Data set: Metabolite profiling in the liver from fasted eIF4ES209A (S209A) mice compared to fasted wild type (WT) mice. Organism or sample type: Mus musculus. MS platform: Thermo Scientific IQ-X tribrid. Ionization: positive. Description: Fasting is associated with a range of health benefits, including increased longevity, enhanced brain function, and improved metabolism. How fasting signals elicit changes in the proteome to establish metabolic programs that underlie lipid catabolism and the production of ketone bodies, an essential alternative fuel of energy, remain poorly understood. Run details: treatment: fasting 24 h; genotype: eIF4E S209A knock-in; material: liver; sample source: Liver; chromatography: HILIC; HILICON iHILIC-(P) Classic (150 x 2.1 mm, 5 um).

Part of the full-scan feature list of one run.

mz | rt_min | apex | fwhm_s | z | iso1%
663.119 | 7.23 | 1.2e5 | 7 | - | -
220.064 | 7.23 | 1.1e5 | 7 | - | -
538.104 | 7.23 | 8.6e4 | 6 | - | -
596.217 | 7.23 | 7.9e4 | 9 | - | -
175.071 | 7.23 | 6.9e4 | 7 | - | -
173.092 | 7.23 | 6.2e4 | 10 | - | -
198.043 | 7.23 | 6.2e4 | 8 | - | -
677.843 | 7.23 | 5.3e4 | 8 | - | -
257.150 | 7.23 | 3.7e4 | 8 | - | -
143.082 | 7.23 | 3.5e4 | 6 | - | -
189.018 | 7.23 | 3.4e4 | 9 | - | -
87.797 | 7.23 | 3.4e4 | 6 | - | -
162.076 | 7.26 | 3.1e5 | 45 | - | -
273.108 | 7.26 | 2.8e5 | 6 | - | -
87.544 | 7.26 | 2.5e5 | 9 | - | -
231.069 | 7.26 | 1.9e5 | 6 | - | -
87.546 | 7.26 | 1.9e5 | 9 | - | -
246.091 | 7.26 | 1.6e5 | 11 | - | -
380.156 | 7.26 | 1.3e5 | 11 | - | -
222.097 | 7.26 | 1.3e5 | 6 | - | -
158.154 | 7.26 | 1.1e5 | 24 | - | -
146.081 | 7.26 | 1.1e5 | 12 | - | -
255.091 | 7.26 | 9.3e4 | 9 | - | -
185.627 | 7.26 | 8.8e4 | 9 | - | -
260.172 | 7.26 | 8.6e4 | 6 | - | -
307.114 | 7.26 | 8.5e4 | 9 | - | -
263.106 | 7.26 | 8.1e4 | 6 | - | -
189.076 | 7.26 | 7.7e4 | 6 | - | -
77.282 | 7.26 | 6.9e4 | 6 | - | -
206.102 | 7.26 | 6.5e4 | 8 | - | -
288.193 | 7.26 | 6.1e4 | 9 | - | -
77.283 | 7.26 | 5.5e4 | 6 | - | -
221.092 | 7.26 | 4.5e4 | 8 | - | -
304.150 | 7.26 | 4.5e4 | 10 | - | -
87.795 | 7.26 | 4.2e4 | 6 | - | -
358.198 | 7.26 | 3.9e4 | 6 | - | -
208.074 | 7.26 | 3.8e4 | 22 | - | -
157.061 | 7.26 | 3.4e4 | 8 | - | -
147.113 | 7.26 | 3.3e4 | 9 | - | -
233.084 | 7.28 | 2.0e5 | 5 | - | -
226.180 | 7.28 | 2.0e5 | 11 | - | -
287.037 | 7.28 | 1.3e5 | 6 | - | -
100.112 | 7.28 | 8.5e4 | 15 | - | -
226.075 | 7.28 | 8.2e4 | 6 | - | -
114.055 | 7.28 | 7.7e4 | 11 | - | -
677.675 | 7.28 | 6.4e4 | 9 | - | -
115.123 | 7.28 | 6.3e4 | 39 | - | -
234.077 | 7.28 | 5.8e4 | 10 | - | -
194.118 | 7.28 | 4.8e4 | 12 | - | -
290.079 | 7.28 | 4.5e4 | 6 | - | -
149.023 | 7.28 | 3.6e4 | 11 | - | -
310.057 | 7.28 | 3.5e4 | 9 | - | -
200.184 | 7.28 | 3.3e4 | 10 | - | -
353.220 | 7.28 | 3.1e4 | 9 | - | -
168.066 | 7.28 | 2.9e4 | 8 | - | -
203.103 | 7.31 | 2.7e5 | 7 | - | -
338.183 | 7.31 | 2.4e5 | 8 | - | -
160.097 | 7.31 | 2.1e5 | 27 | - | -
401.215 | 7.31 | 1.9e5 | 9 | - | -
148.061 | 7.31 | 1.7e5 | 6 | - | -
298.097 | 7.31 | 1.7e5 | 8 | - | -
112.087 | 7.31 | 1.6e5 | 12 | - | -
374.158 | 7.31 | 1.5e5 | 6 | - | -
229.130 | 7.31 | 1.2e5 | 6 | - | -
97.028 | 7.31 | 1.2e5 | 9 | - | -
261.057 | 7.31 | 1.2e5 | 6 | - | -
234.053 | 7.31 | 1.0e5 | 8 | - | -
521.107 | 7.31 | 8.6e4 | 14 | - | -
198.209 | 7.31 | 6.5e4 | 11 | - | -
665.335 | 7.31 | 5.3e4 | 15 | 3 | 102
155.154 | 7.31 | 3.2e4 | 9 | - | -
314.137 | 7.33 | 3.4e5 | 6 | - | -
355.111 | 7.33 | 3.1e5 | 7 | - | -
95.060 | 7.33 | 3.0e5 | 12 | - | -
127.033 | 7.33 | 2.8e5 | 9 | - | -
812.407 | 7.33 | 2.4e5 | 6 | - | -
245.083 | 7.33 | 2.2e5 | 10 | - | -
968.583 | 7.33 | 2.2e5 | 6 | - | -
812.807 | 7.33 | 2.1e5 | 7 | - | -
229.590 | 7.33 | 2.0e5 | 10 | - | -
677.342 | 7.33 | 2.0e5 | 10 | - | -
677.174 | 7.33 | 1.6e5 | 12 | - | -
377.123 | 7.33 | 1.5e5 | 6 | - | -
798.400 | 7.33 | 1.5e5 | 6 | - | -
292.018 | 7.33 | 1.4e5 | 7 | - | -
227.114 | 7.33 | 1.4e5 | 6 | - | -
812.607 | 7.33 | 1.3e5 | 14 | - | -
239.139 | 7.33 | 1.3e5 | 18 | - | -
268.052 | 7.33 | 1.3e5 | 6 | - | -
370.247 | 7.33 | 1.2e5 | 11 | - | -
798.602 | 7.33 | 1.2e5 | 7 | - | -
279.094 | 7.33 | 1.1e5 | 9 | - | -
271.167 | 7.33 | 1.1e5 | 21 | - | -
204.123 | 7.33 | 1.0e5 | 14 | - | -
278.081 | 7.33 | 1.0e5 | 7 | - | -
394.208 | 7.33 | 9.7e4 | 15 | - | -
157.097 | 7.33 | 9.4e4 | 12 | - | -
154.134 | 7.33 | 8.1e4 | 6 | - | -
968.362 | 7.33 | 6.5e4 | 9 | - | -
200.103 | 7.33 | 5.7e4 | 9 | - | -
968.917 | 7.36 | 8.1e4 | 9 | - | -
968.476 | 7.36 | 6.9e4 | 7 | - | -
91.052 | 7.36 | 6.7e4 | 7 | - | -
970.365 | 7.38 | 1.4e5 | 9 | 3 | 120
970.476 | 7.38 | 9.5e4 | 21 | - | -
131.678 | 7.38 | 8.0e4 | 10 | - | -
72.056 | 7.38 | 5.5e4 | 11 | - | -
343.165 | 7.41 | 3.8e5 | 14 | - | -
176.128 | 7.41 | 2.7e5 | 12 | - | -
873.633 | 7.41 | 1.9e5 | 9 | - | -
970.589 | 7.41 | 1.3e5 | 15 | - | -
249.156 | 7.41 | 5.2e4 | 9 | - | -
111.092 | 7.41 | 4.8e4 | 22 | - | -
280.092 | 7.43 | 3.6e5 | 11 | - | -
114.066 | 7.43 | 3.6e5 | 14 | - | -
296.066 | 7.43 | 1.2e5 | 8 | - | -
132.477 | 7.43 | 1.0e5 | 12 | - | -
115.050 | 7.43 | 9.8e4 | 14 | - | -
257.023 | 7.43 | 6.9e4 | 6 | - | -
259.204 | 7.43 | 5.9e4 | 9 | - | -
545.178 | 7.43 | 4.9e4 | 11 | - | -
183.044 | 7.46 | 2.6e5 | 8 | - | -
238.092 | 7.46 | 2.4e5 | 11 | - | -
132.095 | 7.46 | 9.7e4 | 11 | - | -
369.062 | 7.46 | 9.4e4 | 8 | - | -
87.079 | 7.46 | 7.7e4 | 9 | - | -
132.061 | 7.46 | 7.2e4 | 8 | - | -
469.199 | 7.46 | 6.8e4 | 12 | - | -
125.000 | 7.46 | 5.1e4 | 11 | - | -
141.048 | 7.46 | 4.3e4 | 9 | - | -
97.991 | 7.46 | 3.1e4 | 22 | - | -
930.065 | 7.48 | 2.0e5 | 6 | - | -
144.066 | 7.48 | 1.9e5 | 8 | - | -
367.067 | 7.48 | 1.9e5 | 12 | - | -
156.069 | 7.48 | 9.5e4 | 8 | - | -
970.257 | 7.48 | 8.6e4 | 11 | - | -
83.060 | 7.51 | 2.9e5 | 7 | - | -
106.086 | 7.51 | 2.7e5 | 9 | - | -
397.096 | 7.51 | 1.8e5 | 6 | - | -
310.057 | 7.51 | 1.7e5 | 7 | - | -
774.887 | 7.51 | 1.6e5 | 7 | - | -
929.663 | 7.51 | 1.4e5 | 10 | - | -
92.017 | 7.51 | 1.3e5 | 6 | - | -
160.061 | 7.51 | 1.2e5 | 6 | - | -
775.221 | 7.51 | 1.1e5 | 13 | - | -
413.090 | 7.51 | 1.1e5 | 6 | - | -
153.033 | 7.51 | 1.1e5 | 6 | - | -
774.720 | 7.51 | 1.0e5 | 7 | 3 | 114
112.023 | 7.51 | 9.5e4 | 7 | - | -
168.066 | 7.51 | 8.8e4 | 9 | - | -
253.024 | 7.51 | 6.6e4 | 10 | - | -
100.112 | 7.51 | 5.9e4 | 9 | - | -
137.046 | 7.51 | 5.3e4 | 4 | - | -
312.194 | 7.51 | 5.2e4 | 9 | - | -
119.090 | 7.51 | 5.1e4 | 20 | - | -
123.040 | 7.51 | 5.1e4 | 22 | - | -
774.555 | 7.51 | 4.9e4 | 6 | - | -
168.033 | 7.53 | 4.3e5 | 7 | - | -
156.080 | 7.53 | 2.5e5 | 15 | - | -
252.054 | 7.53 | 2.2e5 | 7 | - | -
158.081 | 7.53 | 1.7e5 | 9 | - | -
204.098 | 7.53 | 1.6e5 | 7 | - | -
271.068 | 7.53 | 1.4e5 | 10 | - | -
246.098 | 7.53 | 1.3e5 | 6 | - | -
862.209 | 7.53 | 1.2e5 | 6 | - | -
156.083 | 7.53 | 1.2e5 | 6 | - | -
929.863 | 7.53 | 1.1e5 | 18 | - | -
159.077 | 7.53 | 1.1e5 | 16 | - | -
72.018 | 7.53 | 1.0e5 | 9 | - | -
72.019 | 7.53 | 9.6e4 | 7 | - | -
190.119 | 7.53 | 9.5e4 | 7 | - | -
200.068 | 7.53 | 8.9e4 | 6 | - | -
392.149 | 7.53 | 8.3e4 | 6 | - | -
443.145 | 7.53 | 4.9e4 | 9 | - | -
214.100 | 7.53 | 4.0e4 | 6 | - | -
246.109 | 7.53 | 3.8e4 | 6 | - | -
105.074 | 7.53 | 3.6e4 | 6 | - | -
113.071 | 7.53 | 3.4e4 | 8 | - | -
74.014 | 7.53 | 2.9e4 | 6 | - | -
922.205 | 7.56 | 2.9e5 | 6 | - | -
117.066 | 7.56 | 2.4e5 | 6 | - | -
275.124 | 7.56 | 2.2e5 | 7 | - | -
210.089 | 7.56 | 1.7e5 | 7 | - | -
202.071 | 7.56 | 1.2e5 | 7 | - | -
126.066 | 7.56 | 6.3e4 | 19 | - | -
88.039 | 7.56 | 5.8e4 | 7 | - | -
266.089 | 7.56 | 5.2e4 | 13 | - | -
194.154 | 7.56 | 4.8e4 | 6 | - | -
982.201 | 7.58 | 3.3e5 | 7 | - | -
217.130 | 7.58 | 2.1e5 | 9 | - | -
929.462 | 7.58 | 1.5e5 | 13 | - | -
305.047 | 7.58 | 1.1e5 | 12 | - | -
364.066 | 7.58 | 5.7e4 | 7 | - | -
137.059 | 7.58 | 5.0e4 | 9 | - | -
163.133 | 7.58 | 4.1e4 | 10 | - | -
87.017 | 7.60 | 2.6e5 | 10 | - | -
370.053 | 7.60 | 2.0e5 | 12 | - | -
920.289 | 7.60 | 7.2e4 | 15 | 3 | 85
87.269 | 7.60 | 3.2e4 | 7 | - | -
177.123 | 7.63 | 3.7e5 | 18 | - | -
